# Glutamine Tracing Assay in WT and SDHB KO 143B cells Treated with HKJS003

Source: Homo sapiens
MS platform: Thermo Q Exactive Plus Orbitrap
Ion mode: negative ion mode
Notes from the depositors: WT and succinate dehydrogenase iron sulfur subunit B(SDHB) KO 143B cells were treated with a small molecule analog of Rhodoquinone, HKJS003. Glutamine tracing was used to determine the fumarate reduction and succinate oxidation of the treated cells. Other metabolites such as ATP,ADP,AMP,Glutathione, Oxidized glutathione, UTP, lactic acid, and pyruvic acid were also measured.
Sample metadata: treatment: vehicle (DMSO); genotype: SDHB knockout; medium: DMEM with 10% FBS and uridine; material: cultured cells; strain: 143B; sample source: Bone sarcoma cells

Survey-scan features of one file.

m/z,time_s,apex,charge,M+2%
289.033,590,5.0e5,1,-
196.894,592,5.8e6,-,-
197.894,592,6.9e5,1,-
78.958,596,6.1e6,-,-
505.989,596,5.3e6,1,15
508.980,596,1.1e6,-,-
527.958,596,6.4e5,1,28
96.968,598,1.3e7,-,-
184.001,598,5.6e5,-,-
106.040,599,8.4e6,-,-
78.958,599,5.8e6,-,-
136.051,599,7.7e5,-,-
565.048,599,1.9e7,1,5
402.995,601,1.3e6,1,3
157.122,603,2.4e6,-,-
80.964,603,5.7e5,-,-
189.051,605,4.7e5,-,-
157.122,612,2.6e6,-,-
259.023,614,6.0e6,1,2
358.948,614,9.0e5,1,4
357.000,614,7.4e5,1,3
303.084,615,1.1e6,1,2
184.985,619,8.0e5,-,-
274.873,624,5.9e5,-,-
272.884,634,4.5e5,-,-
116.927,635,4.3e6,-,-
194.905,635,3.1e6,-,-
195.905,635,4.9e5,-,-
106.040,640,8.1e6,-,-
616.162,648,1.2e6,-,-
622.176,648,7.1e5,1,16
611.146,648,6.9e5,-,-
621.180,648,5.0e5,-,-
612.144,648,4.5e5,1,-
617.160,649,1.3e6,1,12
96.959,650,6.9e6,-,-
247.057,650,6.7e5,1,2
96.959,654,9.9e6,-,-
98.955,654,5.1e5,-,-
275.018,654,4.5e5,1,-
194.927,656,1.6e6,-,-
177.022,656,1.2e6,-,-
111.008,656,1.1e6,-,-
196.885,656,5.6e5,-,-
482.962,657,3.2e6,1,4
133.032,657,8.4e5,-,-
96.959,659,8.0e6,-,-
78.958,660,1.3e6,-,-
106.040,662,8.7e6,-,-
173.008,662,1.6e6,1,28
111.008,662,1.5e6,-,-
133.032,662,1.1e6,-,-
129.018,662,9.7e5,-,-
85.028,662,5.8e5,-,-
178.025,662,4.5e5,-,-
88.038,662,4.5e5,-,-
195.033,663,1.4e7,1,1
191.019,663,1.4e7,1,28
194.029,663,3.5e6,-,-
177.022,663,1.7e6,-,-
115.021,663,1.1e6,-,-
114.018,663,9.6e5,-,-
176.018,663,4.7e5,-,-
113.014,663,4.3e5,-,-
157.123,664,2.5e6,-,-
338.989,670,2.9e6,1,2
157.123,673,2.6e6,-,-
136.051,678,7.8e5,-,-
106.040,683,7.6e6,-,-
136.051,691,8.9e5,1,-
370.021,701,4.7e5,-,-
157.123,709,2.6e6,-,-
579.028,712,2.2e6,1,-
136.051,720,4.8e5,-,-
272.884,728,6.8e5,-,-
136.051,730,9.1e5,-,-
145.097,744,1.9e6,1,-
320.063,750,4.7e6,1,3
302.052,750,2.2e6,1,3
107.035,751,4.6e6,-,-
122.035,751,1.3e6,-,-
136.051,751,8.8e5,-,-
90.009,751,5.7e5,-,-
325.080,752,5.3e5,-,-
240.051,752,4.4e5,1,-
157.123,753,2.7e6,-,-
131.035,753,1.6e6,1,-
118.040,753,9.9e5,-,-
136.051,759,7.6e5,-,-
153.066,763,8.2e5,1,-
157.123,767,2.7e6,-,-
106.040,772,7.4e6,-,-
136.051,772,7.3e5,1,-
173.104,776,1.6e6,-,-
157.123,799,2.8e6,-,-
136.051,803,1.0e6,-,-
136.051,812,8.9e5,-,-
136.051,819,9.2e5,-,-
136.051,828,6.9e5,-,-
106.040,834,9.4e6,-,-
122.035,835,1.5e6,-,-
108.019,837,7.2e5,-,-
93.008,837,5.8e5,-,-
106.040,844,6.7e6,-,-
136.051,856,1.1e6,1,-
157.123,857,2.9e6,-,-
149.046,857,5.0e5,-,-
136.051,869,9.0e5,-,-
136.051,875,8.1e5,-,-
157.123,876,2.9e6,-,-
106.040,880,7.9e6,-,-
136.051,883,8.8e5,-,-
136.051,894,7.7e5,-,-
136.051,899,7.8e5,-,-
136.051,905,8.9e5,-,-
157.123,909,3.0e6,-,-
136.051,918,7.4e5,-,-
157.123,921,2.9e6,-,-
106.040,923,6.8e6,-,-
136.051,924,1.0e6,-,-
157.123,930,3.0e6,-,-
122.035,943,1.3e6,-,-
136.051,943,1.0e6,1,-
136.051,949,7.1e5,-,-
136.051,956,8.7e5,-,-
106.040,957,7.1e6,-,-
157.123,962,3.0e6,-,-
136.051,962,9.2e5,-,-
122.035,969,1.4e6,-,-
136.051,969,9.6e5,-,-
157.122,970,3.1e6,-,-
136.051,983,1.1e6,-,-
